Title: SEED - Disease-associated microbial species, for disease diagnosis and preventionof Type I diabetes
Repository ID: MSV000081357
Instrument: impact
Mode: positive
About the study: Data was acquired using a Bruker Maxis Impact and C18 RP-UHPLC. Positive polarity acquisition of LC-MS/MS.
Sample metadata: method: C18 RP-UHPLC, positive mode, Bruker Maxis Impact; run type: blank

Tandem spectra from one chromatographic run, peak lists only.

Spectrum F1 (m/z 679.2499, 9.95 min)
#m/z,abundance
90.9763,28
158.9625,27
216.9248,31
226.9512,81
270.9799,25
337.1054,535
338.1101,121
339.1045,28
365.1365,999
366.1384,268
677.4471,47

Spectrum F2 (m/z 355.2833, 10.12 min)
#m/z,abundance
80.9473,89
90.9763,104
158.9641,74
216.9223,51
355.2829,999

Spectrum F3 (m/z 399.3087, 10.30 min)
#m/z,abundance
85.9989,41
90.9765,59
129.9886,123
337.1046,59
379.3109,35
399.3083,999

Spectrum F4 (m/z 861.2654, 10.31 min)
#m/z,abundance
117.0907,19
216.9250,40
226.9525,66
256.9593,20
496.3308,28
525.8454,17
641.4252,19
841.5737,32
841.9099,30
842.2650,37
848.8283,17
859.5781,42
861.2638,999

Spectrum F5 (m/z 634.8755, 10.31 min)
#m/z,abundance
90.9782,107
158.9645,424
226.9158,29
226.9529,857
227.9552,24
228.9564,28
281.2492,51
283.2635,999
284.2671,159
294.9371,46
309.2205,29
309.2797,905
310.2824,186
311.2922,60
362.9256,46
365.1401,31
632.5381,23

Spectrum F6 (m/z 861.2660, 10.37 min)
#m/z,abundance
90.9769,26
158.9659,26
216.9226,41
226.9516,75
265.9634,26
389.2523,18
467.3024,37
525.3522,22
786.8879,18
841.5804,21
841.9186,34
861.2648,999

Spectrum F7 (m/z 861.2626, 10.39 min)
#m/z,abundance
117.0919,19
158.9659,43
216.9188,23
226.9509,56
265.9673,20
409.2734,20
438.7932,28
525.3487,16
841.9158,25
842.2486,18
842.5859,19
861.2660,999

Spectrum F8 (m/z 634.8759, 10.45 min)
#m/z,abundance
90.9771,153
129.9890,20
158.9649,378
226.9516,999
228.9555,28
281.2466,74
283.2636,866
284.2668,118
294.9362,34
309.2798,757
310.2850,200
311.2962,46
362.9288,48

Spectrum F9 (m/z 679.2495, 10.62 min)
#m/z,abundance
90.9775,26
158.9624,31
200.9554,27
216.9228,66
226.9517,160
270.9784,27
337.1027,493
338.1082,158
339.1132,37
365.1366,999
366.1389,256
666.2043,36
677.4364,32
677.4838,30

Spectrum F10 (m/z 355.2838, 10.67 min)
#m/z,abundance
90.9775,140
158.9662,46
355.2830,999

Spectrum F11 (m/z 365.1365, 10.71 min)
#m/z,abundance
90.9767,999
105.0330,53
158.9641,547
226.9515,229
243.0991,30
349.2003,39
365.1364,808

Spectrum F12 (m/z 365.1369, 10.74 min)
#m/z,abundance
90.9446,27
90.9764,999
105.0345,27
158.9645,476
161.0191,40
163.0756,30
226.9529,174
243.0968,82
363.2152,29
365.1374,699

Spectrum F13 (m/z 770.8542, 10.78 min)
#m/z,abundance
90.9756,58
158.9644,188
216.9205,34
226.9520,999
227.9557,37
265.9647,55
294.9384,74
362.9250,210
430.9139,138
498.9005,41
760.1069,28
760.3118,24
768.0241,73
768.2841,80
768.5250,95
768.7125,26
768.7714,78

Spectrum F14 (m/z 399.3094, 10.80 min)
#m/z,abundance
85.9988,29
129.9870,120
197.9759,50
265.9659,34
399.3090,999

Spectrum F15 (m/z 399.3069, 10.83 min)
#m/z,abundance
90.9768,53
129.9876,257
337.1068,49
399.3078,999

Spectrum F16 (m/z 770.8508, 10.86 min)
#m/z,abundance
90.9768,61
158.9655,178
161.0203,22
226.9518,999
227.9551,61
265.9639,46
294.9370,41
362.9257,212
430.9135,123
754.2698,32
759.5143,30
768.0283,49
768.2658,65
768.5263,74
768.7681,48

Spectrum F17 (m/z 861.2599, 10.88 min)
#m/z,abundance
99.0799,13
158.9626,13
216.9255,13
226.9499,69
247.8309,11
265.9682,11
380.2461,13
420.8930,17
438.2980,11
467.3156,16
467.8231,11
496.3310,12
525.3526,10
737.5101,12
861.2662,999

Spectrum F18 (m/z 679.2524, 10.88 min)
#m/z,abundance
135.0029,37
158.9645,40
205.0812,22
216.9243,48
226.9522,94
337.1050,416
338.1087,119
339.1129,20
365.1375,999
366.1401,214
367.1400,22
677.6138,29

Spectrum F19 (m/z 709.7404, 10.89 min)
#m/z,abundance
158.9662,63
216.9220,67
226.9511,195
243.9439,124
265.9636,52
365.1352,738
366.1400,173
694.9753,53
695.2094,52
695.4814,80
707.4903,116
709.7397,999

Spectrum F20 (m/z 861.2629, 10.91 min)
#m/z,abundance
158.9646,35
216.9251,15
226.9506,63
265.9643,17
438.2914,9
467.7991,9
496.3302,20
554.3621,11
583.3946,16
859.5675,11
861.2629,999

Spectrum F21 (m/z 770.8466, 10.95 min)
#m/z,abundance
90.9765,34
158.9638,159
226.9515,999
227.9548,50
265.9616,35
294.9384,63
362.9250,226
430.9119,125
498.8886,26
768.0255,29
768.2841,67
768.5195,75
768.7661,42
769.2784,21

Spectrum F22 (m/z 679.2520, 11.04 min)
#m/z,abundance
90.9745,45
135.0014,25
158.9623,67
216.9227,41
226.9531,134
265.9629,33
337.1054,477
338.1104,114
365.1372,999
366.1382,222
367.1396,32
677.5950,20

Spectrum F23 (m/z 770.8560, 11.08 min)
#m/z,abundance
90.9771,70
158.9644,130
226.9517,999
227.9563,41
265.9580,26
294.9410,76
295.9401,22
362.9279,190
363.9373,32
430.9146,126
757.2683,20
768.0225,27
768.2729,44
768.5267,35
768.7623,38
769.0147,21

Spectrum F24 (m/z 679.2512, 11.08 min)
#m/z,abundance
135.0034,30
158.9619,30
216.9174,32
226.9529,125
265.9585,31
337.1049,494
338.1110,69
365.0819,54
365.1367,999
366.1403,246

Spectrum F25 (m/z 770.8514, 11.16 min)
#m/z,abundance
90.9756,40
129.9877,22
158.9645,187
226.9519,999
227.9534,27
265.9641,38
294.9385,90
362.9290,243
430.9139,101
498.9010,25
767.7792,27
768.2834,78
768.5229,44
768.7719,21

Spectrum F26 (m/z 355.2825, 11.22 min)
#m/z,abundance
80.9490,47
90.9773,108
158.9644,46
355.2821,999

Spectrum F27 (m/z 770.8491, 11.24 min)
#m/z,abundance
90.9767,30
129.9893,24
158.9648,155
226.9524,999
227.9579,37
228.9558,25
265.9657,41
294.9355,77
362.9276,182
363.9252,33
430.9139,89
498.9074,33
768.0223,20
768.2805,53
768.5278,46

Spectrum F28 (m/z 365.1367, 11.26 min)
#m/z,abundance
90.9766,999
158.9641,437
226.9514,204
243.1017,41
363.2190,36
365.1371,779

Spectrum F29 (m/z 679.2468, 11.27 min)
#m/z,abundance
90.9761,28
132.9884,27
158.9630,79
175.0369,21
200.9509,30
216.9216,27
226.9525,135
337.1068,533
338.1075,101
339.1176,29
365.1371,999
366.1392,231
367.1431,44

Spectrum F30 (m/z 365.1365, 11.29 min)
#m/z,abundance
90.9768,999
105.0328,34
158.9641,464
226.9521,199
243.0978,41
365.1364,819

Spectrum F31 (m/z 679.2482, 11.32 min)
#m/z,abundance
158.9637,33
216.9246,22
226.9521,109
265.9597,21
270.9778,24
309.2714,20
337.1050,509
338.1116,70
365.0611,21
365.1364,999
366.1397,249
367.1450,30
677.4476,31

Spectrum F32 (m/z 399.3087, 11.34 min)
#m/z,abundance
85.9978,37
129.9876,232
399.3075,999

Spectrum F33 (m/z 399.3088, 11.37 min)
#m/z,abundance
129.9867,148
197.9768,35
399.3086,999

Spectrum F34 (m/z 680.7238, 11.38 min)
#m/z,abundance
90.9776,30
158.9635,27
216.9224,20
226.9510,89
337.1056,413
338.1097,103
365.1367,999
366.1409,161
367.1454,28
666.2100,21
680.7247,189

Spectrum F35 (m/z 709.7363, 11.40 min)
#m/z,abundance
90.9738,41
158.9674,53
226.9528,135
265.9622,154
365.1384,581
366.1413,110
694.9810,54
706.6822,36
707.4914,130
709.7376,999

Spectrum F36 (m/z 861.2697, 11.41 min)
#m/z,abundance
158.9648,38
226.9501,164
265.9615,43
337.1002,25
362.9287,23
467.3121,21
641.4388,24
861.2632,999

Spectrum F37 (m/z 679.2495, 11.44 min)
#m/z,abundance
158.9646,64
216.9238,32
226.9493,124
265.9638,32
270.9766,25
294.0042,30
337.1056,621
338.1086,141
365.1360,999
366.1390,266
367.1342,43
676.6295,31
677.4399,36
677.6093,26

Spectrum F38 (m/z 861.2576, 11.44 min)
#m/z,abundance
129.9911,21
158.9641,36
226.9522,125
265.9665,26
337.1102,23
362.9225,26
420.8882,28
795.5361,28
859.6152,22
861.2646,999

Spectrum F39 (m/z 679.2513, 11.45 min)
#m/z,abundance
129.9857,39
158.9657,47
216.9229,22
226.9525,116
265.9651,23
270.9804,28
309.2766,22
337.1047,395
338.1066,86
365.0813,37
365.1354,999
366.1422,229
367.1417,27
677.4344,33
677.6568,29

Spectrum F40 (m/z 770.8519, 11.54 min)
#m/z,abundance
90.9769,62
158.9642,229
226.9519,999
227.9551,40
265.9609,35
294.9396,57
362.9250,237
430.9151,150
431.9140,31
498.8971,26
768.2719,27
768.5211,30

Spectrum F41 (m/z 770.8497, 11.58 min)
#m/z,abundance
90.9762,41
158.9663,150
226.9526,999
227.9578,43
256.9628,21
265.9637,21
294.9409,46
362.9280,277
430.9154,169
431.9162,29
498.9046,44
757.7750,24

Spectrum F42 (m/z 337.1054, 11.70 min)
#m/z,abundance
132.9861,32
335.1818,105
335.2196,31
337.1049,999

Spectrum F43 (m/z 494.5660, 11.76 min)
#m/z,abundance
90.9756,400
158.9647,635
226.9514,309
492.5432,47
494.5662,999

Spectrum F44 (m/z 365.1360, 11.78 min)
#m/z,abundance
90.9766,827
105.0347,44
158.9648,598
226.9508,218
243.0983,112
365.1366,999

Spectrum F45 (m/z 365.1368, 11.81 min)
#m/z,abundance
90.9767,943
158.9647,636
226.9524,192
243.1011,73
365.1365,999

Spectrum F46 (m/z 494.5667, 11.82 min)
#m/z,abundance
90.9765,366
158.9646,572
226.9527,406
494.5666,999

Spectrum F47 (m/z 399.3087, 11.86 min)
#m/z,abundance
90.9763,55
129.9882,210
197.9758,30
399.3080,999

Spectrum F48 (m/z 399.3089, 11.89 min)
#m/z,abundance
90.9761,45
129.9872,136
265.9643,34
399.3076,999

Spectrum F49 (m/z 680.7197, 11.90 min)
#m/z,abundance
90.9741,28
135.0021,21
158.9654,28
226.9523,86
337.0560,22
337.1053,363
338.1106,36
365.1363,999
366.1403,143
367.1433,23
665.9579,23
666.2096,33
666.4548,48
680.7183,352

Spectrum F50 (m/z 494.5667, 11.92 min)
#m/z,abundance
90.9766,401
158.9644,503
226.9510,439
494.5654,999

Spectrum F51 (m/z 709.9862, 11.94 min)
#m/z,abundance
90.9778,73
129.9858,48
158.9659,119
216.9252,48
226.9505,168
243.9384,34
265.9629,78
365.1334,543
366.1379,140
706.4824,57
706.8173,69
707.1650,44
707.4918,102
709.9901,999

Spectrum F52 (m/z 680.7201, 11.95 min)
#m/z,abundance
158.9635,43
226.9529,99
270.9764,35
337.1052,493
338.1063,51
365.1371,999
366.1407,159
367.1456,27
665.9591,37
666.1973,38
666.4426,27
666.7030,37
680.7155,321

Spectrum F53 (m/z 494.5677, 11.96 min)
#m/z,abundance
90.9765,326
158.9652,517
226.9515,359
494.5651,999

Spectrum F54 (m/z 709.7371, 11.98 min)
#m/z,abundance
158.9642,93
226.9510,155
243.9459,37
265.9641,47
365.1388,499
366.1387,93
695.2144,44
695.4797,35
706.1494,61
706.4878,131
706.8115,51
707.1595,75
707.2794,39
707.4972,154
709.7401,999

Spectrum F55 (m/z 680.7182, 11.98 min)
#m/z,abundance
158.9644,50
226.9504,73
243.0993,21
270.9735,24
337.1058,419
338.1031,75
365.1360,999
366.1415,139
367.1436,33
665.9560,35
666.2066,71
666.4578,23
677.4456,27
680.7175,386

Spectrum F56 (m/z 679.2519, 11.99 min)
#m/z,abundance
135.0062,26
158.9655,99
200.9524,33
226.9515,99
270.9778,36
337.1050,529
338.1085,127
365.1364,999
366.1396,251
367.1375,34
665.9620,50
666.2089,56
666.4608,33
666.7094,23
676.2990,22
677.6637,22

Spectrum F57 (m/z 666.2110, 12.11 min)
#m/z,abundance
90.9761,105
158.9651,237
226.9534,526
265.9636,66
307.2598,118
308.2633,49
308.9055,40
309.2790,999
310.2822,430
311.2911,257
312.2975,67
662.6124,157
663.4709,103
663.6075,268
664.4764,69
664.6232,64
666.2097,841

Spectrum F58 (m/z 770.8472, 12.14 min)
#m/z,abundance
90.9767,53
158.9644,169
226.8921,20
226.9523,999
227.9557,46
294.9387,86
362.9267,222
430.9151,178
498.8954,26
